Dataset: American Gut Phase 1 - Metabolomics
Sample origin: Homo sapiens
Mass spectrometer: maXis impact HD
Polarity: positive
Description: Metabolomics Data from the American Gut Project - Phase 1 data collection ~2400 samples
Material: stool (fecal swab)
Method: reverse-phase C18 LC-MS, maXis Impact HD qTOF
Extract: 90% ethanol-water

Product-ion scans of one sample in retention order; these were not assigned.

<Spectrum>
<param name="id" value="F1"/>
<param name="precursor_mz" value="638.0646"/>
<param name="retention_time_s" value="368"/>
<mz_values>85.0996 89.0603 121.0623 133.0853 166.0906 177.1111 210.1163 221.1371 247.2050 254.1419 265.1615 291.2305 451.2250 635.3703 635.4045 636.0685 636.4099 638.0558</mz_values>
<intensity_values>184 670 176 999 211 794 273 344 243 235 205 372 325 264 336 277 387 816</intensity_values>
</Spectrum>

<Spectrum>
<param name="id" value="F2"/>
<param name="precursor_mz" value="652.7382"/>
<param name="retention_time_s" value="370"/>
<mz_values>85.1022 89.0609 124.0798 133.0849 144.0772 146.0922 155.0981 166.0890 168.1071 177.1127 210.1158 247.2040 291.2314 451.2355 645.4053 650.7470 651.0840 652.7358</mz_values>
<intensity_values>193 787 176 897 189 144 155 158 150 372 256 272 252 174 140 424 361 999</intensity_values>
</Spectrum>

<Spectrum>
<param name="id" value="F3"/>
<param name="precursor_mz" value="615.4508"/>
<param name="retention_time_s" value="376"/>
<mz_values>89.0606 133.0855 177.1111 227.2000 228.2031 597.4219 598.4250 615.4514</mz_values>
<intensity_values>51 58 30 999 148 116 42 140</intensity_values>
</Spectrum>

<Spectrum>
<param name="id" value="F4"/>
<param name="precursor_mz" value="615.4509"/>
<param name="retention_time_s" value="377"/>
<mz_values>89.0603 133.0856 177.1115 227.1997 228.2033 597.4211 598.4241 615.4515</mz_values>
<intensity_values>48 49 33 999 155 185 64 207</intensity_values>
</Spectrum>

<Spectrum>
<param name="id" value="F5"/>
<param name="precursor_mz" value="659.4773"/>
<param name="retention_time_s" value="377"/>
<mz_values>89.0604 133.0858 177.1117 227.1998 228.2035 463.2520 597.4212 641.4476 642.4478 659.4774</mz_values>
<intensity_values>58 72 31 999 152 21 20 102 33 159</intensity_values>
</Spectrum>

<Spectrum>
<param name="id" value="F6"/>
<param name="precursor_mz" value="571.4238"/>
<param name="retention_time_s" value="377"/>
<mz_values>89.0603 133.0856 227.1998 228.2032 553.3953 554.3972 571.4249</mz_values>
<intensity_values>38 42 999 154 133 38 80</intensity_values>
</Spectrum>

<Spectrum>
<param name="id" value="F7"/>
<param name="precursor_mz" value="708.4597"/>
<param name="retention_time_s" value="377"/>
<mz_values>133.0843 227.2005 507.2807 708.4595</mz_values>
<intensity_values>23 22 28 999</intensity_values>
</Spectrum>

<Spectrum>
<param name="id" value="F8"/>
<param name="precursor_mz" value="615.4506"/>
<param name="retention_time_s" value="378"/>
<mz_values>89.0603 133.0854 177.1120 227.1999 228.2029 553.3946 597.4213 598.4243 615.4528</mz_values>
<intensity_values>49 51 31 999 179 21 140 50 160</intensity_values>
</Spectrum>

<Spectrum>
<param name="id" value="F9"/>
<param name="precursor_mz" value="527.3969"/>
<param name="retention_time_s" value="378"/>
<mz_values>89.0605 133.0853 177.1110 227.1997 228.2033 509.3678 510.3723 527.3973</mz_values>
<intensity_values>32 38 23 999 165 170 49 56</intensity_values>
</Spectrum>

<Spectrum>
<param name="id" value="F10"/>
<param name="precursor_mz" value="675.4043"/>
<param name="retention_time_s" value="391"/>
<mz_values>85.1020 89.0616 133.0856 146.0960 165.0913 177.1121 221.1377 240.1336 257.2319 291.2326 355.2252 407.2151 451.2282 557.3303 619.3375 672.9223 673.4505 675.3975</mz_values>
<intensity_values>34 60 66 33 63 71 45 38 30 31 39 65 35 34 34 304 999 546</intensity_values>
</Spectrum>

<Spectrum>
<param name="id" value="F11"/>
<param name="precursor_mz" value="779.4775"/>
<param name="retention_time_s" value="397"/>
<mz_values>89.0607 133.0846 227.1996 228.2027 325.2658 483.3222 525.2984 579.2983 603.3523 663.3635 721.3679 733.4690 775.5239 776.5267 777.4164 777.4884 777.9623 779.4769</mz_values>
<intensity_values>9 11 64 43 11 7 7 8 8 10 13 8 72 41 16 33 8 999</intensity_values>
</Spectrum>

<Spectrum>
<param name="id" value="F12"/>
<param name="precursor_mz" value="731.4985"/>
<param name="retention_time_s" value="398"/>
<mz_values>87.0448 133.0872 227.1999 228.2043 309.2609 731.4967</mz_values>
<intensity_values>23 31 999 180 20 292</intensity_values>
</Spectrum>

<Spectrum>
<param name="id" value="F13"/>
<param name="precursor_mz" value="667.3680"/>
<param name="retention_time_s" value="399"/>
<mz_values>89.0606 177.1124 205.1033 227.1998 228.2031 325.2728 367.2567 427.2779 487.2948 547.3231 548.3259 605.3636 607.3527 608.3479 641.4498 664.4637 665.3895 667.3701</mz_values>
<intensity_values>29 37 47 999 132 101 29 74 54 85 28 61 158 44 31 35 111 612</intensity_values>
</Spectrum>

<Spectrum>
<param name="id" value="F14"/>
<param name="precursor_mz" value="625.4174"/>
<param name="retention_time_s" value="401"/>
<mz_values>227.1988 228.2034 245.9353 246.9212 247.9320 289.9409 331.9531 351.9598 393.9677 413.9748 455.9853 475.9939 477.9864 540.0063 558.0114 622.0289 623.0307</mz_values>
<intensity_values>206 38 38 27 27 28 30 21 30 24 26 23 25 87 29 999 303</intensity_values>
</Spectrum>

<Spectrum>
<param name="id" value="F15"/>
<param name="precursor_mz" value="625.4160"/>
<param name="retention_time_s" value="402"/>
<mz_values>227.1991 228.2021 243.9390 245.9365 267.9417 287.9469 289.9432 331.9521 351.9577 393.9704 413.9741 455.9847 475.9954 477.9867 540.0057 558.0157 622.0294 623.0311</mz_values>
<intensity_values>235 32 26 39 25 29 26 29 26 45 26 26 36 38 85 27 999 265</intensity_values>
</Spectrum>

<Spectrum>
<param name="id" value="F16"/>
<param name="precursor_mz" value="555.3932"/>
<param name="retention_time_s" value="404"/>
<mz_values>133.0837 227.1993 228.2026 255.2323 257.2242 509.3672 537.3645 553.3133 553.3335 555.3906</mz_values>
<intensity_values>30 999 176 106 26 46 27 29 28 185</intensity_values>
</Spectrum>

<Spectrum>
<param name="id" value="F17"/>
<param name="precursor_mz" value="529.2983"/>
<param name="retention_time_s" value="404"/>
<mz_values>89.0604 115.0765 133.0851 177.1087 188.1001 243.1532 254.1401 255.2314 256.2357 303.1141 457.2786 458.2759 509.4020 522.3357 522.8459 526.3506 526.4380 529.2993</mz_values>
<intensity_values>119 28 90 32 28 36 29 501 111 45 106 49 34 39 44 31 37 999</intensity_values>
</Spectrum>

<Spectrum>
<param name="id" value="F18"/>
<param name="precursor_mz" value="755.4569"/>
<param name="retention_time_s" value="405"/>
<mz_values>133.0858 145.1024 157.1217 215.1695 453.2983 454.2963 513.3184 573.3351 632.3723 633.3677 634.3575 693.3820 694.3844 751.4380 752.4243 752.5150 753.4028 755.4572</mz_values>
<intensity_values>49 31 60 37 71 34 64 60 36 78 36 258 65 44 90 37 962 999</intensity_values>
</Spectrum>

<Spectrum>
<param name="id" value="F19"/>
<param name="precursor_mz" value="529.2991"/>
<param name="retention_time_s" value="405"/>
<mz_values>89.0604 102.0663 133.0844 227.1987 255.2309 256.2321 303.1027 457.2762 458.2833 509.4016 522.3412 522.8346 525.8640 526.3095 526.8515 527.3254 527.4076 529.2968</mz_values>
<intensity_values>46 19 50 22 443 59 32 167 63 21 38 34 26 21 47 23 22 999</intensity_values>
</Spectrum>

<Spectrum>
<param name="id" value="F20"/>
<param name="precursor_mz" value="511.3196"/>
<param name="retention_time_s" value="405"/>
<mz_values>89.0606 117.0908 133.0859 166.0883 177.1104 227.1995 228.2039 232.1270 254.1340 255.2310 256.2335 257.2361 465.3407 500.3272 508.3048 508.8359 511.3193</mz_values>
<intensity_values>64 25 94 26 66 999 160 24 20 591 125 30 34 24 23 37 742</intensity_values>
</Spectrum>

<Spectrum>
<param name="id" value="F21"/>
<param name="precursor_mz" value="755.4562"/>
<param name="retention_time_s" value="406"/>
<mz_values>99.0804 157.1208 227.2009 241.1853 325.2721 453.2965 513.3170 514.3259 573.3348 633.3613 669.3687 693.3799 694.3896 752.4329 752.5086 753.4023 753.5184 755.4578</mz_values>
<intensity_values>40 71 45 33 31 34 32 41 67 78 28 101 68 94 63 664 28 999</intensity_values>
</Spectrum>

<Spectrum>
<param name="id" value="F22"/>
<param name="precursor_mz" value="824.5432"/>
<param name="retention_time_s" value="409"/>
<mz_values>255.2305 256.2352 595.3290 820.5906 824.5439</mz_values>
<intensity_values>27 24 20 20 999</intensity_values>
</Spectrum>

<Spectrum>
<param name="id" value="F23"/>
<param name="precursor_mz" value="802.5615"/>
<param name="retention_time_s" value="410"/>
<mz_values>89.0602 133.0850 177.1121 255.2311 256.2343 387.3089 802.5608</mz_values>
<intensity_values>65 75 46 999 171 30 83</intensity_values>
</Spectrum>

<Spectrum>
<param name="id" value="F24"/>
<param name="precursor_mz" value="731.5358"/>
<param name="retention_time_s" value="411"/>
<mz_values>89.0604 133.0852 177.1116 255.2309 256.2345 507.2774 713.5051 714.5067 731.5363</mz_values>
<intensity_values>50 60 23 999 185 25 61 26 200</intensity_values>
</Spectrum>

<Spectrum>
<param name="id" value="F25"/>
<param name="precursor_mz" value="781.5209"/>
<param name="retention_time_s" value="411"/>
<mz_values>779.5138 781.5205</mz_values>
<intensity_values>999 102</intensity_values>
</Spectrum>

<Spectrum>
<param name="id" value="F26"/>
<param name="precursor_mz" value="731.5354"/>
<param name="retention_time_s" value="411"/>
<mz_values>89.0605 133.0851 177.1118 255.2312 256.2346 507.2781 713.5067 714.5125 731.5356</mz_values>
<intensity_values>47 64 28 999 192 25 111 43 351</intensity_values>
</Spectrum>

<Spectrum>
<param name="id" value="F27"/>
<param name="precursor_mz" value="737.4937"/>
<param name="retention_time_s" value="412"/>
<mz_values>735.4878 737.4936</mz_values>
<intensity_values>999 113</intensity_values>
</Spectrum>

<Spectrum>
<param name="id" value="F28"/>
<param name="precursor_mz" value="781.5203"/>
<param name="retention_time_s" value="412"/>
<mz_values>779.5139 781.5208</mz_values>
<intensity_values>999 109</intensity_values>
</Spectrum>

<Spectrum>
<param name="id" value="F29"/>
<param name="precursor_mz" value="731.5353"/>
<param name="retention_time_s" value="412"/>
<mz_values>89.0605 133.0854 177.1110 255.2310 256.2345 507.2770 713.5051 714.5078 731.5341</mz_values>
<intensity_values>70 62 22 999 151 27 85 30 227</intensity_values>
</Spectrum>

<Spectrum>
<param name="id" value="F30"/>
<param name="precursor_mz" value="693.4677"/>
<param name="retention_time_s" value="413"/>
<mz_values>691.4612 693.4673</mz_values>
<intensity_values>999 104</intensity_values>
</Spectrum>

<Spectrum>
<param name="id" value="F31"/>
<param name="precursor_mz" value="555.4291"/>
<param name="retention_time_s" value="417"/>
<mz_values>89.0601 133.0853 255.2310 256.2343 537.3995 538.4033 555.4292</mz_values>
<intensity_values>25 31 999 172 174 56 72</intensity_values>
</Spectrum>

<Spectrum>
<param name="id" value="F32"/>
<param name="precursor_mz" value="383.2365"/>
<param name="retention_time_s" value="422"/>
<mz_values>121.0676 125.1181 129.0435 139.1452 165.0893 171.1393 191.1777 227.2001 230.2067 275.0500 279.2274 291.2315 321.2522 338.3343 365.3209 381.1114 381.2630 381.3395</mz_values>
<intensity_values>185 217 147 190 130 157 136 223 136 125 92 92 98 130 109 141 999 98</intensity_values>
</Spectrum>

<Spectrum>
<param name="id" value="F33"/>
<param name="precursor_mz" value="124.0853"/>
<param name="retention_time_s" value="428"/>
<mz_values>123.0661 123.0922 124.0212 124.0867</mz_values>
<intensity_values>52 107 42 999</intensity_values>
</Spectrum>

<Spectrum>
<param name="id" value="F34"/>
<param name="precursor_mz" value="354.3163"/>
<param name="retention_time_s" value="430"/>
<mz_values>77.0062 81.0701 95.0154 101.0801 117.0576 131.0886 163.1146 170.1529 174.1414 233.1000 313.2931 321.3214 331.1615 331.3014 336.3318 338.3376 349.2755 349.3153</mz_values>
<intensity_values>192 146 119 76 92 105 135 149 103 81 259 159 111 999 146 419 100 230</intensity_values>
</Spectrum>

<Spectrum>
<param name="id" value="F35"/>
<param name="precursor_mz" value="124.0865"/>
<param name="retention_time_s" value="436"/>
<mz_values>123.0931 124.0385 124.0869</mz_values>
<intensity_values>116 54 999</intensity_values>
</Spectrum>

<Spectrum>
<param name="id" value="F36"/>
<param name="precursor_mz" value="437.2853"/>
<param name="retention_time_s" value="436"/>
<mz_values>97.0627 105.0710 115.0749 126.0528 157.1211 177.1098 187.1378 189.1581 221.2314 317.2447 345.2566 377.2684 379.2578 417.3805 435.1184 435.3130 435.3690 437.2906</mz_values>
<intensity_values>67 81 58 61 84 64 73 67 96 125 73 241 99 96 64 197 105 999</intensity_values>
</Spectrum>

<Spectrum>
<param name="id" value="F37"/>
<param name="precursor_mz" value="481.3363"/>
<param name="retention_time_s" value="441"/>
<mz_values>87.0454 89.0605 90.0634 95.0856 117.0904 124.0815 133.0849 146.0948 177.1119 178.1122 199.1682 283.2622 284.2674</mz_values>
<intensity_values>38 191 35 28 31 36 146 27 113 21 21 999 176</intensity_values>
</Spectrum>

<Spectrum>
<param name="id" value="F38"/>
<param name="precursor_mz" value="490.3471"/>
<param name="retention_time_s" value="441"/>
<mz_values>81.0704 83.0854 87.0447 89.0611 109.1039 127.1462 133.0851 166.0874 177.1103 210.1191 239.2362 255.2329 283.2620 284.2682 285.2687 333.1847 488.2981 488.8125</mz_values>
<intensity_values>25 22 23 166 25 23 124 40 53 30 45 98 999 196 22 38 147 27</intensity_values>
</Spectrum>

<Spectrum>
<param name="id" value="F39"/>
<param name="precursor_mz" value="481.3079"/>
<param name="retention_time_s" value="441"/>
<mz_values>87.0453 89.0599 124.0808 133.0850 155.0994 177.1120 199.1219 221.1383 239.2376 265.1645 283.1775 283.2617 284.2656 285.2674 481.3068</mz_values>
<intensity_values>32 103 18 105 22 75 14 28 33 15 12 570 124 12 999</intensity_values>
</Spectrum>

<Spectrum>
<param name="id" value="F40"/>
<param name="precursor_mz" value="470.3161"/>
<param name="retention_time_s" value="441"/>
<mz_values>81.0706 89.0617 95.0863 99.1150 102.0670 109.1022 133.0840 177.1133 199.1308 283.1679 283.2625 284.2678 285.2604 351.2064 421.2495 429.2370 468.3014 470.3118</mz_values>
<intensity_values>37 191 87 36 27 53 86 43 30 30 999 298 34 50 32 28 42 159</intensity_values>
</Spectrum>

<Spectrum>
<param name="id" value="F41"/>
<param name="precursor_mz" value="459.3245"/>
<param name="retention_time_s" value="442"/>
<mz_values>83.0851 87.0449 89.0611 133.0849 134.0947 155.1003 177.1123 178.1154 219.1169 221.1375 239.2358 265.1573 283.2625 284.2650 285.2657 310.3092 457.3467</mz_values>
<intensity_values>24 49 349 284 20 51 45 24 25 59 34 21 999 198 23 28 46</intensity_values>
</Spectrum>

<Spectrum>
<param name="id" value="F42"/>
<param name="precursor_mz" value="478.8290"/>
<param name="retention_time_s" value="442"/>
<mz_values>89.0594 97.1011 133.0868 146.0938 171.1389 177.1123 199.1685 221.1352 239.2353 265.1739 283.2149 283.2615 284.2663 419.2288 478.8254</mz_values>
<intensity_values>250 23 103 28 33 141 25 36 41 22 21 999 147 20 21</intensity_values>
</Spectrum>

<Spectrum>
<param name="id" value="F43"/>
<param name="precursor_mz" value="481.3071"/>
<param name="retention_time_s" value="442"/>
<mz_values>89.0606 109.1001 133.0849 134.0898 155.0985 171.1389 177.1102 188.1011 221.1382 239.2364 283.2619 284.2670 285.2666 309.1852 470.3203 470.8206 479.3391 481.3067</mz_values>
<intensity_values>39 10 47 7 9 11 35 7 8 21 324 54 9 8 8 8 11 999</intensity_values>
</Spectrum>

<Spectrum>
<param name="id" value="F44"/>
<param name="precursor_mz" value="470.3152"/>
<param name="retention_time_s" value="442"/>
<mz_values>81.0714 83.0864 85.1010 89.0619 95.0868 109.1024 133.0845 137.1351 166.0903 219.2108 239.2376 283.2618 284.2668 285.2183 351.2081 377.2092 397.2605 470.3170</mz_values>
<intensity_values>31 30 35 60 36 23 59 32 36 20 40 999 225 23 23 21 26 68</intensity_values>
</Spectrum>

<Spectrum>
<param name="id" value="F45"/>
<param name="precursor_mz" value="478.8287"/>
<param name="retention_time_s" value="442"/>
<mz_values>80.0565 89.0611 109.0988 133.0849 134.0869 166.0911 171.1366 175.0958 177.1091 188.1072 199.1674 232.1293 239.2406 256.2346 283.2609 284.2653 285.2588 470.3187</mz_values>
<intensity_values>47 89 36 67 43 67 33 29 43 70 30 32 83 86 999 193 41 88</intensity_values>
</Spectrum>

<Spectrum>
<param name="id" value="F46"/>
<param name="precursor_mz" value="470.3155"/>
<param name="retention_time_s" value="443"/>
<mz_values>87.0414 95.0873 96.0904 114.1361 133.0871 137.1280 144.0787 165.9996 177.1118 188.1035 199.1095 237.2252 283.2646 284.2635 285.2717 343.2157 352.2245 467.2444</mz_values>
<intensity_values>24 55 22 22 67 26 32 24 25 71 51 23 999 200 22 28 28 26</intensity_values>
</Spectrum>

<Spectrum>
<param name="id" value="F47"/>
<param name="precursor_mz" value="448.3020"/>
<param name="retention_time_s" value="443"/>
<mz_values>80.0550 89.0611 95.0845 133.0861 144.0774 183.1774 210.1170 214.1432 221.1377 239.2354 255.2344 256.2391 283.2616 284.2661 285.2733 329.1895 446.2695 448.2996</mz_values>
<intensity_values>40 64 37 49 98 40 93 44 79 132 139 41 999 168 38 99 60 39</intensity_values>
</Spectrum>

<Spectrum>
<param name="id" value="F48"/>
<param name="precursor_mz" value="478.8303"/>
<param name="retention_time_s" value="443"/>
<mz_values>87.0472 97.1052 123.1174 165.0907 199.0913 235.1533 239.2409 255.2319 256.2367 260.8567 283.2614 284.2679 285.2638 331.2396 351.2047 351.7070 371.3103 476.7626</mz_values>
<intensity_values>51 48 36 39 36 50 45 999 115 62 470 120 58 43 42 44 43 40</intensity_values>
</Spectrum>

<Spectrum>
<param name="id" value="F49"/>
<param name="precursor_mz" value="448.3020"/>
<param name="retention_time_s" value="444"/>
<mz_values>83.0867 85.1028 95.0864 97.0989 98.9845 107.0856 117.0943 133.0853 137.1295 139.1477 144.0751 165.0887 189.1048 239.2347 255.2297 283.2616 284.2628 377.2169</mz_values>
<intensity_values>78 78 55 32 101 33 42 39 36 38 45 33 70 155 41 999 255 70</intensity_values>
</Spectrum>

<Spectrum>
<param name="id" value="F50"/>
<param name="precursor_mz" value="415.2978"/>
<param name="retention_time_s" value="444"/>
<mz_values>81.0719 89.0606 90.0612 96.0870 109.1046 133.0851 146.0921 177.1116 189.1654 235.2518 237.2469 239.2369 265.1560 266.1675 283.2595 284.2628 295.2665 296.2635</mz_values>
<intensity_values>62 303 124 60 109 383 66 243 89 72 68 173 64 64 999 290 66 82</intensity_values>
</Spectrum>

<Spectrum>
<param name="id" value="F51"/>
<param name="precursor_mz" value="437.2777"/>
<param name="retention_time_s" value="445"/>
<mz_values>83.0875 87.0420 89.0585 109.1000 133.0862 134.0890 146.0974 155.0970 177.1069 236.1277 239.2380 265.1184 283.2618 284.2677 285.2721 377.2632 434.2745 437.2831</mz_values>
<intensity_values>113 76 299 79 200 121 130 152 141 96 135 82 999 90 85 169 90 962</intensity_values>
</Spectrum>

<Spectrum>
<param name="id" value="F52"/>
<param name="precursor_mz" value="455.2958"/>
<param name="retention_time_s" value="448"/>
<mz_values>95.0864 133.0758 185.1370 244.0410 275.2605 332.3105 335.2919 339.2275 351.1273 358.4110 409.2899 455.2945</mz_values>
<intensity_values>68 81 75 70 60 44 47 68 65 86 49 999</intensity_values>
</Spectrum>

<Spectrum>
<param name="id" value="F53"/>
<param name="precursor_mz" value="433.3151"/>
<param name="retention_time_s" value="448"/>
<mz_values>79.0566 98.9852 99.0750 152.0974 156.9931 172.9899 174.0985 174.9851 211.1685 227.1964 255.2301 256.2316 283.2607 312.2909 358.2490 416.1474 422.1616 431.2661</mz_values>
<intensity_values>73 120 73 63 90 68 58 73 98 58 999 60 173 53 58 78 65 65</intensity_values>
</Spectrum>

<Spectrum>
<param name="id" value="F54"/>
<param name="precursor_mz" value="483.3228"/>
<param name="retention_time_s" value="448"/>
<mz_values>89.0611 102.0665 109.0988 123.1223 166.0842 195.1210 201.0433 243.1616 255.2315 256.2327 265.2547 309.2784 310.2802 325.2633 336.3236 414.1957 480.2954 481.2694</mz_values>
<intensity_values>112 112 115 103 90 87 78 100 125 87 125 999 125 125 215 96 93 177</intensity_values>
</Spectrum>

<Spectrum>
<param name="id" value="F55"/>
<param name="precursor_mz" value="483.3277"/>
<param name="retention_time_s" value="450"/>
<mz_values>97.1000 163.1529 175.1312 177.1097 231.9528 255.2359 256.2363 261.2103 283.2678 309.2717 310.2852 329.0776 336.2232 336.3303 341.2087 365.2748 375.2470 384.2888</mz_values>
<intensity_values>675 454 246 350 285 791 753 402 298 246 623 272 714 999 428 584 272 298</intensity_values>
</Spectrum>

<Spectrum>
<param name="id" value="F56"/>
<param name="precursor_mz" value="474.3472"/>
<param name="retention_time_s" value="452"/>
<mz_values>89.0511 117.0923 157.1209 197.1122 254.2117 255.2271 281.2433 283.2645 284.2606 295.2599 296.2029 307.1217 311.1997 435.2631 437.1047 457.3076 471.3119 472.3266</mz_values>
<intensity_values>63 50 54 63 59 54 48 999 331 67 79 48 46 50 52 52 105 111</intensity_values>
</Spectrum>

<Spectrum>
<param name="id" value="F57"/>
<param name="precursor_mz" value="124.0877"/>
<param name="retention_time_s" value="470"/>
<mz_values>112.9427 124.0864</mz_values>
<intensity_values>27 999</intensity_values>
</Spectrum>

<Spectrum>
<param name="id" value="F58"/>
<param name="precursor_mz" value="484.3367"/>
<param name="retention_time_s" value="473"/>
<mz_values>81.0320 85.1010 97.1052 109.0952 117.0928 137.1336 171.1338 173.1530 177.1109 188.0985 231.1661 267.2689 292.1838 311.2938 311.8661 312.2998 313.2957 351.1936</mz_values>
<intensity_values>78 57 41 41 58 47 47 106 77 69 41 74 39 999 38 168 39 38</intensity_values>
</Spectrum>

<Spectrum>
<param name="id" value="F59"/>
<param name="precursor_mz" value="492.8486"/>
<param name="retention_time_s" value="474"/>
<mz_values>87.0450 89.0603 109.1033 124.0804 133.0856 155.0984 177.1122 221.1363 265.1641 267.2679 283.2642 297.2781 311.2935 312.2965 353.2197</mz_values>
<intensity_values>40 202 23 28 243 29 140 33 40 47 23 38 999 155 22</intensity_values>
</Spectrum>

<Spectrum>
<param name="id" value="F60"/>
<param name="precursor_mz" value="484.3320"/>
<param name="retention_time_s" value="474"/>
<mz_values>81.0727 85.1036 89.0614 95.0858 123.1184 133.0842 166.0906 173.1525 188.0816 210.1149 221.1403 267.2681 311.2939 312.2962 369.2593 421.2381 441.2927 481.3400</mz_values>
<intensity_values>33 36 53 28 25 87 31 64 24 28 31 81 999 202 24 24 28 25</intensity_values>
</Spectrum>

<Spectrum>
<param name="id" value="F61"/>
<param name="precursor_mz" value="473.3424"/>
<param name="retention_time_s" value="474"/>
<mz_values>81.0701 87.0455 89.0603 95.0866 97.1007 115.1113 117.0884 124.0797 133.0849 175.1312 177.1128 221.1440 267.2708 283.2620 311.2938 312.2966</mz_values>
<intensity_values>47 39 202 29 24 30 34 22 211 21 79 21 40 36 999 145</intensity_values>
</Spectrum>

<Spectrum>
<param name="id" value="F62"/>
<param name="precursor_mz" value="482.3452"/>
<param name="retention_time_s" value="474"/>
<mz_values>85.1008 89.0606 95.0896 109.0991 133.0882 144.0755 166.0914 173.1533 177.1146 267.2632 311.2932 312.2987 321.2354 321.7445 377.2139 463.3986 480.2958 480.8009</mz_values>
<intensity_values>42 109 28 29 31 36 45 53 38 50 999 250 38 24 33 25 36 69</intensity_values>
</Spectrum>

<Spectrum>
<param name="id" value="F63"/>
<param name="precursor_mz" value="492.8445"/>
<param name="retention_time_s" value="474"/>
<mz_values>87.0451 89.0603 133.0846 155.0990 168.1025 175.0981 177.1105 221.1363 267.2684 311.2946 312.2971 484.3371</mz_values>
<intensity_values>32 183 172 25 23 36 91 34 43 999 168 23</intensity_values>
</Spectrum>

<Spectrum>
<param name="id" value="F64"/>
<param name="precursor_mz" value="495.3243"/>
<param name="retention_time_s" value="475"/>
<mz_values>89.0600 131.0707 133.0850 155.1006 177.1112 221.1398 267.2659 311.2939 312.2960 313.3044 353.2270 492.3188 495.3242</mz_values>
<intensity_values>99 12 79 21 61 22 31 559 143 26 14 12 999</intensity_values>
</Spectrum>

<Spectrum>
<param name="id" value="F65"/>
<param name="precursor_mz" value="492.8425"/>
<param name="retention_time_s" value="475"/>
<mz_values>81.0728 87.0441 89.0609 95.0875 124.0769 127.1513 133.0859 159.1101 177.1102 221.1341 231.0806 267.2637 311.2923 312.2970 321.2010 341.0202 378.2202 431.3668</mz_values>
<intensity_values>44 33 192 67 38 37 97 46 93 47 36 43 999 235 42 38 38 53</intensity_values>
</Spectrum>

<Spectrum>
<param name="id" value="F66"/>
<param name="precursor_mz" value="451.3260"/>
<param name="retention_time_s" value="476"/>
<mz_values>85.1048 89.0617 95.0784 111.0778 124.1200 133.0840 134.0891 155.1038 171.1486 177.1105 192.9392 221.1367 239.1541 249.2564 311.2934 312.2919 312.3233 373.3077</mz_values>
<intensity_values>82 209 36 49 36 397 38 70 44 106 40 78 58 35 999 194 52 45</intensity_values>
</Spectrum>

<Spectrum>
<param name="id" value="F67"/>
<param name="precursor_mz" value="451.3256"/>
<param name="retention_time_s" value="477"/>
<mz_values>85.1047 89.0611 95.0824 98.9838 131.0691 133.0875 134.0880 141.1714 175.1310 177.1123 178.0901 183.1751 188.1031 206.0954 283.1648 311.2932 312.3025 351.8228</mz_values>
<intensity_values>63 476 51 115 62 450 85 49 52 343 61 56 53 44 48 999 301 48</intensity_values>
</Spectrum>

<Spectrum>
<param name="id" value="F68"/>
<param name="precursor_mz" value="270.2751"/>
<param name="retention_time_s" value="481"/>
<mz_values>84.0780 111.0826 211.0262 270.2767</mz_values>
<intensity_values>80 59 80 999</intensity_values>
</Spectrum>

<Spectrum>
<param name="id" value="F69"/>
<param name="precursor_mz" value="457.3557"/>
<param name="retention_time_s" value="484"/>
<mz_values>83.0879 85.1029 111.1189 115.0727 152.1130 213.1225 239.1482 311.1823 311.2925 312.2970 313.3106 314.2320 327.2588 395.3240 399.3030 437.3177 455.2925 455.3829</mz_values>
<intensity_values>114 114 143 171 109 152 147 138 999 352 100 109 143 105 133 100 114 171</intensity_values>
</Spectrum>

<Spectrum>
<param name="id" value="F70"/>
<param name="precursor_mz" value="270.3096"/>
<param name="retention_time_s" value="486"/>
<mz_values>84.0806 85.1041</mz_values>
<intensity_values>581 999</intensity_values>
</Spectrum>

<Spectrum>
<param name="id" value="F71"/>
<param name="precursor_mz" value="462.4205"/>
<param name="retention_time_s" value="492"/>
<mz_values>97.0992 111.0789 119.0679 132.0530 137.0937 167.0491 245.2179 299.0676 300.0825 309.7042 311.2934 312.2533 312.2957 313.2979 313.9615 371.0952 416.2538 437.2328</mz_values>
<intensity_values>85 74 61 69 72 53 64 82 53 66 999 69 157 42 72 45 56 64</intensity_values>
</Spectrum>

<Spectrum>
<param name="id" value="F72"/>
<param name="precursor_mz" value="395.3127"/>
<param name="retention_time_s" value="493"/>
<mz_values>81.0721 83.0847 121.0987 191.1091 215.1863 220.9924 239.0966 393.2044 393.3122 393.3564 395.3119</mz_values>
<intensity_values>82 68 87 82 127 59 54 87 71 56 999</intensity_values>
</Spectrum>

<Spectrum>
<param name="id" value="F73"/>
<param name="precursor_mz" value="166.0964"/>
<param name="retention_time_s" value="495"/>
<mz_values>107.0666 124.0894 125.0902 127.0199 166.0960</mz_values>
<intensity_values>129 552 137 78 999</intensity_values>
</Spectrum>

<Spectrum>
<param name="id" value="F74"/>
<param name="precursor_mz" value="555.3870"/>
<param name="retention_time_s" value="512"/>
<mz_values>115.1129 117.0930 133.0902 150.1273 175.1329 184.0752 215.1511 227.2009 282.2772 299.2968 312.3027 314.2072 465.3484 492.4448 531.3972 552.4343 553.4146 555.3868</mz_values>
<intensity_values>19 20 24 18 21 20 23 31 23 19 21 22 24 23 24 28 19 999</intensity_values>
</Spectrum>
